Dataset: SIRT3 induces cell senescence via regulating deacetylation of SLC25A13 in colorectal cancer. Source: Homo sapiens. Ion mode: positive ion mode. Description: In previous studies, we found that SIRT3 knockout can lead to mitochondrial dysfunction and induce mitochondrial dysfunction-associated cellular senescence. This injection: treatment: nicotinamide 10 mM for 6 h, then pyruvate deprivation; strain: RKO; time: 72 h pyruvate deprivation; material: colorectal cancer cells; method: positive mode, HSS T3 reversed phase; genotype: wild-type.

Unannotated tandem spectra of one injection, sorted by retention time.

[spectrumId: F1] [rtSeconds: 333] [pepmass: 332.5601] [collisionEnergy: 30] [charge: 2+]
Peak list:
428.0347 12.8;
348.0685 7.3;
232.0818 5.4;
137.0659 3.3;
136.0613 73.1;
124.0586 6.2;
123.0550 100.0;
106.0287 2.2;
97.0285 14.0
//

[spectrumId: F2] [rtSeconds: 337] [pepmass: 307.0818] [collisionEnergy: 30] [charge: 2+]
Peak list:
355.0723 24.9;
275.5655 9.2;
257.0756 8.5;
243.0421 10.3;
235.0198 14.5;
231.0423 30.9;
211.0199 5.5;
179.0477 17.1;
177.0321 24.3;
162.0212 6.1;
131.0447 7.5;
130.0495 100.0;
84.0447 87.8;
76.0397 26.6
//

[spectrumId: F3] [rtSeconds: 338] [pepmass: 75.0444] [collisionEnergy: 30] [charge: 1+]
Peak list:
75.0445 100.0;
58.0657 1.9;
58.0374 0.7;
58.0294 2.2;
57.0341 14.2;
56.9655 2.0
//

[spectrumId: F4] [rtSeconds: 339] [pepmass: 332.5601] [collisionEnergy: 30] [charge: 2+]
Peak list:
429.0396 2.2;
428.0346 12.8;
348.0689 7.3;
232.0820 5.2;
137.0663 2.6;
136.0613 73.9;
124.0586 5.4;
123.0550 100.0;
106.0288 2.1;
97.0285 13.6
//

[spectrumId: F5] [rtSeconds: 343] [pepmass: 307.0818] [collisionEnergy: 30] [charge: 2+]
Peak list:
355.0724 24.0;
298.5691 6.2;
275.5663 7.4;
257.0755 10.4;
243.0419 10.1;
235.0195 17.0;
231.0426 30.5;
209.0041 6.1;
179.0478 14.8;
177.0321 24.7;
131.0447 6.2;
130.0495 100.0;
84.0447 97.0;
76.0397 24.2
//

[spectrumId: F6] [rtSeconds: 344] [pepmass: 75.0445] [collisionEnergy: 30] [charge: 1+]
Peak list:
75.0445 100.0;
67.5115 2.6;
58.0657 1.7;
58.0375 0.8;
58.0294 2.5;
57.0341 14.0;
56.9653 1.1
//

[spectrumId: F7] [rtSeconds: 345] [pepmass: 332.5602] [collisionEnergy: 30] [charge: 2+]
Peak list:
428.0346 12.6;
348.0681 7.0;
232.0821 5.4;
137.0656 3.1;
136.0613 71.8;
124.0586 5.6;
123.0550 100.0;
106.0287 2.5;
97.0285 13.4
//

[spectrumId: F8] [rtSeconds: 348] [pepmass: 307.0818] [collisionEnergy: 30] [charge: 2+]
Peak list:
355.0724 24.1;
298.5679 5.8;
275.5664 7.6;
257.0760 9.5;
243.0426 9.9;
235.0197 14.6;
231.0425 33.2;
179.0477 16.6;
177.0322 25.3;
162.0216 5.9;
131.0446 6.5;
130.0496 97.6;
84.0447 100.0;
76.0397 23.4
//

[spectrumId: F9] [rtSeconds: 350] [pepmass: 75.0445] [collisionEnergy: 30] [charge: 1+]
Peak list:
75.0445 100.0;
58.0658 1.8;
58.0374 1.0;
58.0293 3.0;
57.0341 14.8;
56.9654 1.4
//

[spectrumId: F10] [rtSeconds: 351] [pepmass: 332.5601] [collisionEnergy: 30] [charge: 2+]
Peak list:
428.0350 13.5;
348.0690 7.5;
232.0821 5.2;
170.0257 2.6;
142.0317 2.9;
137.0658 3.0;
136.0613 73.5;
130.0493 2.9;
124.0587 5.8;
123.0550 100.0;
106.0288 2.5;
97.0285 12.8;
84.0447 4.2
//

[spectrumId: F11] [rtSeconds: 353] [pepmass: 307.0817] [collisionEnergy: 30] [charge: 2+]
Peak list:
355.0723 23.9;
275.5662 7.5;
257.0758 9.6;
243.0423 10.9;
235.0194 15.4;
231.0424 27.9;
209.0039 6.3;
179.0478 16.5;
177.0322 25.6;
162.0213 6.4;
131.0448 6.5;
130.0495 100.0;
84.0447 95.8;
76.0397 24.8
//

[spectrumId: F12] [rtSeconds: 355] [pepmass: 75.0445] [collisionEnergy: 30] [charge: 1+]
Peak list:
75.0445 100.0;
69.3609 1.4;
58.0657 2.6;
58.0374 1.4;
58.0293 4.1;
57.0341 18.5;
56.9654 1.7
//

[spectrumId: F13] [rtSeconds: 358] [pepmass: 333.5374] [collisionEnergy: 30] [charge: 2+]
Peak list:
378.0036 17.0;
359.9930 25.3;
302.5254 20.3;
288.0631 24.9;
258.9820 22.7;
245.0575 16.7;
231.0423 39.0;
170.0263 22.8;
142.0316 29.0;
136.0613 18.2;
130.0495 90.2;
123.0550 23.9;
84.0447 100.0;
76.0397 37.6
//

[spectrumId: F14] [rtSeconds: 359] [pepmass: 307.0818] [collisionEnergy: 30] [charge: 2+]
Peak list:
355.0721 23.5;
298.5683 6.4;
275.5661 7.4;
257.0759 10.5;
243.0424 9.4;
235.0193 16.0;
231.0424 33.4;
211.0195 6.3;
179.0479 16.9;
177.0320 27.1;
131.0447 8.0;
130.0495 97.9;
84.0447 100.0;
76.0397 25.1
//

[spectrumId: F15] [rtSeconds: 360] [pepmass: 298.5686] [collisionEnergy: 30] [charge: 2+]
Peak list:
301.0579 9.5;
298.5679 11.2;
291.0630 18.1;
290.0550 20.7;
267.0526 27.0;
258.0796 11.2;
257.0756 100.0;
215.5395 16.8;
211.0705 14.3;
166.0717 41.0;
130.0495 74.3;
109.0522 10.2;
84.0447 98.5;
76.0397 22.9
//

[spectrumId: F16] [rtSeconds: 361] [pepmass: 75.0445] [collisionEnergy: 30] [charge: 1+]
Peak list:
75.0445 100.0;
58.0658 1.6;
58.0374 0.8;
58.0294 2.1;
57.0341 13.4;
56.9654 1.3;
55.0549 0.7
//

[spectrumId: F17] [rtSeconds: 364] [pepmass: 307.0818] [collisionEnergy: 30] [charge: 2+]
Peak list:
355.0722 21.9;
275.5659 8.6;
257.0755 8.8;
243.0421 9.6;
235.0197 15.8;
231.0426 32.0;
209.0034 6.1;
179.0479 15.9;
177.0322 26.1;
162.0212 6.9;
131.0446 7.2;
130.0495 100.0;
84.0447 97.6;
76.0397 26.3
//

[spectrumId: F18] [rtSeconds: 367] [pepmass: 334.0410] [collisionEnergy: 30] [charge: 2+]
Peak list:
378.0032 18.9;
362.0082 12.8;
359.9932 22.8;
334.0416 18.2;
302.5259 19.7;
288.0631 26.5;
258.9819 20.6;
245.0576 12.2;
231.0424 48.7;
170.0264 15.0;
142.0318 26.9;
130.0495 96.8;
84.0447 100.0;
76.0398 40.5
//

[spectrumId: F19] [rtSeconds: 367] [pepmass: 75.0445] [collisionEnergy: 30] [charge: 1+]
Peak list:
75.0445 100.0;
58.0658 1.7;
58.0294 3.0;
57.0341 13.5;
56.9653 1.0
//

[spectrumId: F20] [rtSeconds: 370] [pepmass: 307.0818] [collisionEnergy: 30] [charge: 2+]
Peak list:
355.0724 22.4;
298.5692 5.9;
275.5660 11.5;
257.0755 7.1;
243.0424 11.8;
235.0197 14.8;
231.0423 32.4;
179.0477 12.7;
177.0321 26.5;
140.0159 5.7;
131.0446 6.5;
130.0495 100.0;
84.0447 95.0;
76.0397 25.8
//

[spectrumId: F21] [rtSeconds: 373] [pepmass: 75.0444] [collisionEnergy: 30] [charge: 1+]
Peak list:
75.0445 100.0;
58.0657 1.1;
58.0374 0.8;
58.0294 1.8;
57.0341 10.5;
56.9654 1.0
//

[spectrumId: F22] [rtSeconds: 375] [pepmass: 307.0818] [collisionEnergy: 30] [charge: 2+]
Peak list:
355.0721 24.2;
275.5659 6.7;
257.0753 10.5;
243.0423 10.9;
235.0197 16.2;
231.0425 31.0;
179.0478 15.5;
177.0321 25.2;
162.0210 6.6;
140.0159 5.8;
131.0447 7.5;
130.0495 100.0;
84.0447 99.9;
76.0397 26.6
//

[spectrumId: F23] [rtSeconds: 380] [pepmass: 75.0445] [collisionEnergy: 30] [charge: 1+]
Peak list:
75.0445 100.0;
58.0658 1.3;
58.0374 0.6;
58.0293 2.0;
57.0341 11.4;
56.9654 1.1
//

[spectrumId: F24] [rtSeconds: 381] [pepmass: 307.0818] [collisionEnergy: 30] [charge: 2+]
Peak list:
355.0721 23.1;
275.5659 7.6;
257.0754 9.6;
243.0423 10.4;
235.0193 15.6;
231.0424 32.6;
179.0477 17.0;
177.0321 25.1;
162.0213 5.2;
140.0158 5.3;
131.0447 6.8;
130.0495 100.0;
84.0447 97.6;
76.0397 23.6
//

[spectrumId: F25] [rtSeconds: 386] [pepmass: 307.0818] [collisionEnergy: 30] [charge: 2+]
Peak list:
355.0721 21.9;
275.5662 7.4;
257.0754 8.7;
243.0427 10.5;
235.0196 16.9;
231.0424 35.2;
211.0199 6.4;
179.0478 18.9;
177.0321 26.1;
162.0211 7.4;
131.0447 6.1;
130.0495 100.0;
84.0447 98.9;
76.0397 23.3
//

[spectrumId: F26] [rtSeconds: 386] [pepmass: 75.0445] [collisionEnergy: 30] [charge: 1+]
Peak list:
75.0445 100.0;
58.0657 1.3;
58.0294 1.8;
57.0341 12.6;
56.9655 1.6
//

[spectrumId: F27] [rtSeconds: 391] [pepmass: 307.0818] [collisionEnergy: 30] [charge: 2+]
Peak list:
355.0722 20.9;
275.5661 8.0;
257.0754 8.6;
243.0421 10.6;
235.0198 17.2;
231.0425 30.8;
211.0197 6.1;
179.0478 17.5;
177.0323 25.2;
162.0211 5.9;
131.0445 7.3;
130.0495 100.0;
84.0447 88.9;
76.0397 25.2
//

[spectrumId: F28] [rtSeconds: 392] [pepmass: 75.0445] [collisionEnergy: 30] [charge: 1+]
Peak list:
75.0445 100.0;
58.0658 1.2;
58.0294 1.5;
57.0341 10.9;
56.9654 0.9
//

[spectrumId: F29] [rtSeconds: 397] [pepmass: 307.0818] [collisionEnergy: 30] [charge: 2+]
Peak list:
355.0726 23.6;
275.5659 6.8;
257.0757 10.6;
243.0425 9.3;
235.0195 16.1;
231.0424 33.1;
211.0196 7.0;
179.0476 15.8;
177.0320 23.7;
162.0218 5.7;
131.0448 6.1;
130.0495 100.0;
84.0447 95.0;
76.0397 27.2
//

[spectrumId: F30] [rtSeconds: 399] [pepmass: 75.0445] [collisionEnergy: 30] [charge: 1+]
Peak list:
75.0445 100.0;
58.0658 1.3;
58.0293 1.9;
57.0341 10.6;
56.9654 1.1
//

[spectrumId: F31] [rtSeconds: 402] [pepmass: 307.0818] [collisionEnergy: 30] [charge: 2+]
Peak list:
355.0726 20.9;
275.5663 6.5;
257.0757 9.1;
243.0422 11.9;
235.0198 16.0;
231.0426 31.9;
209.0036 6.1;
179.0479 17.4;
177.0322 26.3;
162.0212 6.4;
131.0447 8.3;
130.0495 99.6;
84.0447 100.0;
76.0397 25.5
//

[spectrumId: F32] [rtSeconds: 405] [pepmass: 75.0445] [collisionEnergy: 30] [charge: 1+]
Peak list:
75.0445 100.0;
58.0657 1.4;
58.0293 1.8;
57.0342 11.3;
56.9654 1.3
//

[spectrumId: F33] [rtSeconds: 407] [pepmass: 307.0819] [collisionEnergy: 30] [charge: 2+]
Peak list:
355.0724 21.4;
298.5682 6.6;
275.5662 9.3;
257.0758 9.3;
243.0424 10.1;
235.0197 15.7;
231.0426 32.2;
179.0478 15.4;
177.0322 26.1;
162.0214 6.7;
131.0446 7.1;
130.0495 100.0;
84.0447 98.8;
76.0397 23.8
//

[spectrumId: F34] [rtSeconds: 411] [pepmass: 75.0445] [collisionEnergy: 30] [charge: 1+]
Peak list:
75.0445 100.0;
58.0657 1.2;
58.0294 1.6;
57.0341 10.2;
56.9654 0.9
//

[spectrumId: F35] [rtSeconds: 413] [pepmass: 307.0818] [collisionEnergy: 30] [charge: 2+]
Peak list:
355.0724 22.1;
275.5660 6.8;
257.0759 8.9;
243.0427 11.9;
235.0195 15.1;
231.0426 30.7;
179.0479 16.6;
177.0321 26.7;
162.0215 7.3;
140.0160 5.3;
131.0444 6.7;
130.0495 100.0;
84.0447 95.7;
76.0397 24.1
//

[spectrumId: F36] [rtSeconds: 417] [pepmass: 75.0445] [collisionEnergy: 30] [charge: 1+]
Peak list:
75.0445 100.0;
69.1203 1.1;
58.0658 1.9;
58.0294 3.2;
57.0341 13.8;
56.9654 1.6
//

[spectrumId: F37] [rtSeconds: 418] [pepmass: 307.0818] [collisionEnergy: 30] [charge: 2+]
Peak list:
355.0722 21.4;
275.5659 7.0;
257.0754 10.5;
243.0424 8.3;
235.0194 16.9;
231.0425 31.7;
179.0479 16.3;
177.0321 24.4;
162.0214 6.9;
131.0531 5.6;
131.0446 7.0;
130.0495 100.0;
84.0447 97.7;
76.0397 23.3
//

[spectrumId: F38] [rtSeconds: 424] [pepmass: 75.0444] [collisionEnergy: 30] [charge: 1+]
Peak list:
75.0445 100.0;
58.0658 1.1;
58.0293 1.2;
57.0341 8.4;
56.9654 0.8
//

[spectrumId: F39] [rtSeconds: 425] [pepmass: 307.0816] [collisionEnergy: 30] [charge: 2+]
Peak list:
355.0721 23.2;
275.5666 8.3;
257.0754 9.8;
243.0422 11.9;
235.0193 16.0;
231.0424 31.8;
211.0192 6.0;
179.0478 18.2;
177.0320 24.3;
162.0213 6.7;
131.0446 7.1;
130.0495 100.0;
84.0447 98.4;
76.0397 24.3
//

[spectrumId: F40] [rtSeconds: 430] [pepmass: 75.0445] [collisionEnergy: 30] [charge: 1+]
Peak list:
75.0445 100.0;
58.0656 1.0;
58.0293 1.4;
57.0341 9.6
//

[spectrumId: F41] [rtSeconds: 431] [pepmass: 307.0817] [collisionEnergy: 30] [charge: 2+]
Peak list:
355.0722 21.1;
275.5663 7.6;
257.0754 10.2;
243.0424 9.8;
235.0195 14.3;
231.0424 30.0;
209.0038 5.9;
179.0478 19.3;
177.0321 24.0;
162.0212 8.3;
131.0446 6.7;
130.0495 100.0;
84.0447 94.7;
76.0397 25.6
//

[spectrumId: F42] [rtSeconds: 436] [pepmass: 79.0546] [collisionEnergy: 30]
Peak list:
79.0546 100.0;
77.0388 7.5;
76.5157 4.8;
67.5103 5.9;
63.9983 46.5;
62.9904 1.8;
62.0191 4.2;
61.0112 17.8;
56.9654 24.0;
55.0185 1.0;
53.9980 2.5;
53.0392 18.8;
53.0029 14.6;
51.0235 3.8
//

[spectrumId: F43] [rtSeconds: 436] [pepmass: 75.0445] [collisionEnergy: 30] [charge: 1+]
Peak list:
75.0445 100.0;
58.0656 1.1;
58.0293 1.5;
57.0341 9.5;
56.9654 0.8
//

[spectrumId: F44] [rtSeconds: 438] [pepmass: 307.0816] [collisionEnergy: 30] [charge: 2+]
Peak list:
355.0724 21.2;
275.5663 6.1;
257.0757 9.5;
243.0421 9.5;
235.0197 16.0;
231.0424 32.0;
179.0479 19.5;
177.0321 27.3;
162.0213 10.2;
131.0446 7.2;
130.0495 100.0;
84.0447 98.7;
76.0397 22.5;
76.0218 7.5
//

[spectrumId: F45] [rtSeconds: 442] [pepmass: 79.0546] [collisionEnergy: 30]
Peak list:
79.0546 100.0;
77.0389 6.9;
76.5156 7.2;
67.5104 7.0;
63.9983 55.9;
62.9904 2.1;
62.0190 5.6;
61.0112 17.9;
56.9654 24.1;
53.9981 3.1;
53.0392 17.0;
53.0029 16.4;
51.0236 3.8
//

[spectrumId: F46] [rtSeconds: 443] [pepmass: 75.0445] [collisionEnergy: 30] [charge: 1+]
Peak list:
75.0445 100.0;
58.0658 1.1;
58.0293 2.0;
57.0341 9.5;
56.9653 0.7
//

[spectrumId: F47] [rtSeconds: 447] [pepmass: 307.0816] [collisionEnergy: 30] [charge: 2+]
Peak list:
355.0726 23.7;
275.5656 8.7;
257.0757 9.1;
243.0425 11.3;
235.0196 14.1;
231.0423 32.3;
179.0478 19.4;
177.0322 24.2;
162.0210 9.2;
140.0159 6.9;
130.0495 100.0;
84.0447 98.0;
76.0397 24.5;
76.0219 6.8
//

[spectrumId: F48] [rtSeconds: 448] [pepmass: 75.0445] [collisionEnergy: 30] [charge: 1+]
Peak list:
75.0445 100.0;
58.0656 1.3;
58.0294 1.6;
57.0341 9.8
//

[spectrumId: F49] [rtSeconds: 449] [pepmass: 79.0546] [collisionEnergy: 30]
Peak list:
79.0546 100.0;
77.0389 8.1;
76.5156 3.8;
67.5103 4.8;
63.9983 56.4;
62.9904 1.2;
62.0190 5.7;
61.0112 19.7;
56.9654 21.8;
53.9982 2.9;
53.0393 19.9;
53.0029 16.3;
51.0236 2.9
//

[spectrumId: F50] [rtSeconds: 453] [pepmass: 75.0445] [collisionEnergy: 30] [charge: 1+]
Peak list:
75.0445 100.0;
69.4393 1.4;
58.0658 2.2;
58.0294 2.0;
57.0341 11.0
//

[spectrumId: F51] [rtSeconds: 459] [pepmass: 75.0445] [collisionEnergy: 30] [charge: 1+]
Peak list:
75.0445 100.0;
58.0657 1.1;
58.0293 1.5;
57.0341 9.3
//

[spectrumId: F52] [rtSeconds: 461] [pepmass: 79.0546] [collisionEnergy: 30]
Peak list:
79.0546 100.0;
77.0389 6.5;
76.5155 4.2;
69.7716 1.6;
67.5104 5.0;
63.9983 37.7;
62.9904 1.7;
62.0190 4.7;
61.0112 11.9;
56.9654 16.7;
53.9980 2.8;
53.0392 19.1;
53.0029 10.0;
51.0236 3.3
//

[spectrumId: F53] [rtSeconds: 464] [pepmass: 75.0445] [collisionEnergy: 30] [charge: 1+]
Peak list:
75.0445 100.0;
68.0079 1.9;
58.0657 1.2;
58.0294 2.4;
57.0341 10.1
//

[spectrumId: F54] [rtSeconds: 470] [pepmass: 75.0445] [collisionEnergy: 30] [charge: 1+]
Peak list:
75.0445 100.0;
58.0656 1.0;
58.0293 1.8;
57.0341 10.7
//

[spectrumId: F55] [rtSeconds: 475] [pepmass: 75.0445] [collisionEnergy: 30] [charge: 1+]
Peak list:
75.0445 100.0;
58.0657 1.2;
58.0294 2.2;
57.0341 10.4;
56.9654 0.7
//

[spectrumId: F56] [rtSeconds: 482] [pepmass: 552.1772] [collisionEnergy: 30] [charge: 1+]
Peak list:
284.0977 7.4;
153.0605 3.7;
152.0562 100.0;
137.0453 4.3
//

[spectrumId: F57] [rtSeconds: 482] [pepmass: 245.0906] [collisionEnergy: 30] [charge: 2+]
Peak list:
255.0895 5.6;
236.5774 11.7;
213.5748 15.9;
183.0962 7.2;
182.0918 100.0;
162.0616 19.9;
142.0318 5.0;
136.0865 8.0;
130.0495 21.7;
129.1021 5.0;
98.0601 7.5;
84.0447 54.4;
76.0397 7.9;
70.0292 5.3
//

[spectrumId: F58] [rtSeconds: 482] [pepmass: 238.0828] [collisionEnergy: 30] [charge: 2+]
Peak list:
241.0743 42.1;
229.5695 29.4;
206.5671 74.8;
202.0636 72.9;
201.0556 28.9;
200.0480 31.4;
192.0872 71.2;
183.5645 51.7;
168.0762 40.2;
155.0539 47.0;
130.0495 27.1;
98.0601 43.7;
84.0447 100.0;
76.0397 32.5
//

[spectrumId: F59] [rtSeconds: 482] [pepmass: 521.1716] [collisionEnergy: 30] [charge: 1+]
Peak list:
138.0492 3.5;
137.0454 100.0
//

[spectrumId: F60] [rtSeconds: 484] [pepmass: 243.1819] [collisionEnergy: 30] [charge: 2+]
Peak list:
345.2369 26.9;
302.1948 40.4;
243.1823 90.8;
202.1066 22.6;
193.6395 15.9;
193.1378 94.4;
173.1223 9.1;
123.1166 41.1;
102.0914 100.0;
85.0651 14.3;
81.0702 9.8;
70.0656 11.4;
62.0606 17.9;
57.0705 14.5
//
